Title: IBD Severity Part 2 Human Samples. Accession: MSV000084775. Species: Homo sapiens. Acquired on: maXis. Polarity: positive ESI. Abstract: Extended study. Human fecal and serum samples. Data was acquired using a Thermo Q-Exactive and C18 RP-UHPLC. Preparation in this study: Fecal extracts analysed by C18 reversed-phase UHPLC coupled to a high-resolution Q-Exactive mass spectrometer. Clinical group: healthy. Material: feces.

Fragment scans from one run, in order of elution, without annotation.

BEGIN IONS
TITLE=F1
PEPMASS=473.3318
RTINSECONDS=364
80.948 37
83.048 26
119.083 18
175.119 25
201.160 18
413.236 54
415.284 25
431.244 100
433.292 21
435.239 28
437.262 47
438.264 19
447.245 30
449.256 83
467.271 28
471.261 20
471.310 33
END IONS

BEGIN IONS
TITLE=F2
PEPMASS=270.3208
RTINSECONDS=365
79.053 8
95.085 10
102.128 27
184.206 10
185.210 8
186.222 100
187.227 23
END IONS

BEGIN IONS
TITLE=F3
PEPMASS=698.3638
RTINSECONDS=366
136.921 27
154.931 25
172.941 14
177.948 48
190.952 10
195.958 54
213.970 47
215.971 7
345.104 9
403.114 8
477.303 6
495.313 9
531.283 32
532.282 18
549.295 19
567.305 7
575.272 100
576.274 35
577.264 17
593.285 78
594.284 28
652.319 12
END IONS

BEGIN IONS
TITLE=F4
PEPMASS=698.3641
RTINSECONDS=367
136.920 17
154.932 26
172.941 14
177.947 32
190.953 8
195.959 38
213.969 38
222.882 6
231.985 8
359.120 10
363.115 8
477.305 11
495.318 15
531.283 36
532.291 12
549.292 22
575.272 100
576.275 34
577.270 9
593.285 44
594.283 12
670.321 6
END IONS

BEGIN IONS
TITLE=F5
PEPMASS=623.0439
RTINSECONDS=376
289.946 4
329.954 4
331.956 7
333.954 4
351.956 5
393.971 15
413.979 12
415.972 12
455.986 15
457.984 9
475.997 22
477.989 35
478.992 4
540.006 100
541.013 10
558.016 29
602.017 4
END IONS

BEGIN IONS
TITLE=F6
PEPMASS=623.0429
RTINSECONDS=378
269.936 5
289.941 6
331.954 9
349.965 5
351.960 6
393.969 19
395.960 4
413.978 12
415.971 13
455.987 11
457.986 8
475.995 16
477.991 32
540.007 100
541.011 14
558.018 31
END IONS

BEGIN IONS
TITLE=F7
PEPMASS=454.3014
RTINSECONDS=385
58.960 4
71.086 7
85.100 14
98.984 15
107.048 5
109.102 12
111.028 4
123.118 7
135.123 5
147.114 4
155.008 7
173.019 6
176.936 6
252.061 4
282.278 16
283.282 11
313.274 100
314.275 28
317.215 6
351.081 4
END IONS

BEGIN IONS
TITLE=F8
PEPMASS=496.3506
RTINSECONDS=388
71.076 3
86.096 18
104.106 53
124.039 9
124.999 12
165.091 5
184.073 100
185.076 12
258.108 5
313.272 13
314.281 4
427.128 4
478.328 8
END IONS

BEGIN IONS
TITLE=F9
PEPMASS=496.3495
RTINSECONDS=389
86.096 14
104.107 47
107.084 3
124.039 5
124.999 9
166.064 5
184.073 100
185.073 3
313.274 5
399.103 3
478.326 3
END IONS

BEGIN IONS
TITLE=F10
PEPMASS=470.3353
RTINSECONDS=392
67.054 6
79.053 10
81.069 6
85.029 100
91.054 8
93.070 13
95.084 8
105.070 16
107.048 5
109.100 5
117.070 10
119.086 5
124.119 4
129.067 9
131.083 8
133.066 5
134.106 5
135.113 4
144.102 14
145.103 11
171.117 5
183.069 8
END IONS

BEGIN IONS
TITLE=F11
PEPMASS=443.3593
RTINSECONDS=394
95.085 85
107.084 43
109.103 41
119.085 47
121.100 46
149.092 50
149.131 46
151.110 39
161.134 47
163.149 100
177.165 69
189.161 87
190.166 41
193.159 34
201.166 35
203.182 38
231.178 48
249.186 61
285.217 42
303.231 81
407.331 49
425.345 54
END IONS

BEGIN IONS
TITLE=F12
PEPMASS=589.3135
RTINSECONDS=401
164.921 10
179.983 5
180.103 50
205.165 6
299.137 38
300.145 11
301.155 100
302.160 14
303.170 36
329.234 5
421.225 6
466.238 13
529.248 5
559.018 5
570.453 5
587.375 5
END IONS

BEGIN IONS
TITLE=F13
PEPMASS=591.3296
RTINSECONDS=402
180.102 50
181.102 6
299.140 17
301.154 100
302.157 16
303.169 30
466.234 10
588.409 5
END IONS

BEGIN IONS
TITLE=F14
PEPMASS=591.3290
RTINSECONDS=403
164.920 9
180.102 51
182.106 3
270.285 3
299.138 11
301.154 100
302.158 28
303.171 20
304.172 6
464.219 4
466.236 8
467.235 5
547.328 5
END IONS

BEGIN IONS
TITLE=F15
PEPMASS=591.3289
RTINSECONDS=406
180.102 38
181.104 4
299.138 4
301.155 100
302.158 21
303.168 17
304.175 3
466.236 6
END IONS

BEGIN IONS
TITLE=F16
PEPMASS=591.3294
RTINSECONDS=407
180.102 43
181.105 4
301.155 100
302.159 21
303.169 14
304.175 3
466.235 11
467.237 3
END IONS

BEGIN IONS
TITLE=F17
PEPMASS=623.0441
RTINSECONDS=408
329.960 5
331.953 10
393.970 20
413.976 8
415.971 11
455.988 15
457.975 6
475.995 15
477.989 34
540.008 100
541.009 14
558.018 34
END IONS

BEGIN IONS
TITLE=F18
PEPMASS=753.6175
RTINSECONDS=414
109.101 3
135.117 4
149.132 10
163.148 8
177.164 8
181.122 4
191.179 4
195.137 9
209.153 8
217.196 4
223.168 4
235.170 3
237.184 3
245.225 4
249.185 7
263.201 6
323.274 11
341.284 17
342.286 5
359.295 100
360.298 27
361.304 4
END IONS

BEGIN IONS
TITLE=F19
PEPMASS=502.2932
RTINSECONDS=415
397.241 23
398.245 6
415.253 50
416.257 16
433.263 71
434.265 19
451.273 100
452.276 31
453.276 6
469.280 3
END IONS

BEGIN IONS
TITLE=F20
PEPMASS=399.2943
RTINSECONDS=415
81.069 47
93.070 35
95.086 57
107.086 58
109.101 36
121.101 86
123.116 19
133.100 30
135.117 100
147.116 19
149.132 62
161.133 16
163.111 18
163.149 31
175.148 23
177.127 16
187.149 21
189.165 28
203.180 14
229.192 16
323.273 24
359.297 14
END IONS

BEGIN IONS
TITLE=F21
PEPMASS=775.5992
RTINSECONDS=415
359.295 17
360.300 6
399.287 100
400.291 29
401.290 4
433.264 3
755.530 8
773.545 4
END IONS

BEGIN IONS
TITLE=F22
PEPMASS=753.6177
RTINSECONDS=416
135.117 6
149.132 8
163.148 7
169.123 3
177.164 6
191.179 4
195.138 8
209.153 5
223.170 4
235.169 3
245.226 4
249.185 8
263.201 7
323.273 9
341.284 18
342.288 6
359.295 100
360.298 27
361.301 4
END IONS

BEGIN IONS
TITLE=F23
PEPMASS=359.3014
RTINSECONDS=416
79.054 16
81.070 52
91.053 16
93.070 37
95.085 100
105.069 26
107.085 89
109.101 66
119.085 25
121.101 92
123.115 20
133.101 40
135.116 87
147.118 33
149.132 85
159.118 20
161.133 20
163.147 36
175.148 23
177.164 19
181.123 16
195.138 27
END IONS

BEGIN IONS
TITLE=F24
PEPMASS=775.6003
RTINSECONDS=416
359.295 19
360.301 3
399.287 100
400.290 30
401.295 4
433.264 5
755.530 12
756.536 6
773.533 5
END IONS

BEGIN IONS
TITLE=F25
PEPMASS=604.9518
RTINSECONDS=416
149.131 7
163.148 11
177.165 10
181.122 4
195.136 5
217.198 5
231.207 5
235.171 5
249.184 8
263.201 8
341.285 5
357.278 26
359.294 100
360.296 34
378.274 5
397.242 5
415.253 21
433.265 29
451.269 10
557.915 6
558.404 5
602.408 5
END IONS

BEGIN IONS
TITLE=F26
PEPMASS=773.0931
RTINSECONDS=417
359.294 22
394.331 3
399.288 100
400.290 22
755.526 6
756.534 3
END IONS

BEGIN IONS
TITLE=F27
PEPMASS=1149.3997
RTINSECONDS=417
155.069 5
205.106 5
359.303 4
393.238 5
399.288 100
400.297 20
401.292 5
736.566 4
764.065 7
772.575 15
773.071 9
773.586 14
774.071 6
775.580 47
776.587 14
792.546 4
956.184 5
END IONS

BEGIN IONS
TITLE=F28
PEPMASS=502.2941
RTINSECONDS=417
124.040 3
397.242 26
398.248 4
415.253 45
416.256 15
417.255 3
433.263 61
434.267 15
451.273 100
452.278 31
453.278 8
END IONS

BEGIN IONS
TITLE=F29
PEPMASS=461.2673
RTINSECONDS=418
121.102 7
165.093 8
181.096 5
253.193 6
331.080 8
397.243 40
398.243 20
415.254 70
416.260 18
433.263 100
434.267 17
435.263 14
451.272 99
452.279 28
459.326 6
END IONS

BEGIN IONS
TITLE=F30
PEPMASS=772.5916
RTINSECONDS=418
359.295 18
360.297 6
391.198 4
394.328 5
395.310 3
397.232 3
399.287 100
400.288 26
417.296 5
755.539 4
769.479 3
END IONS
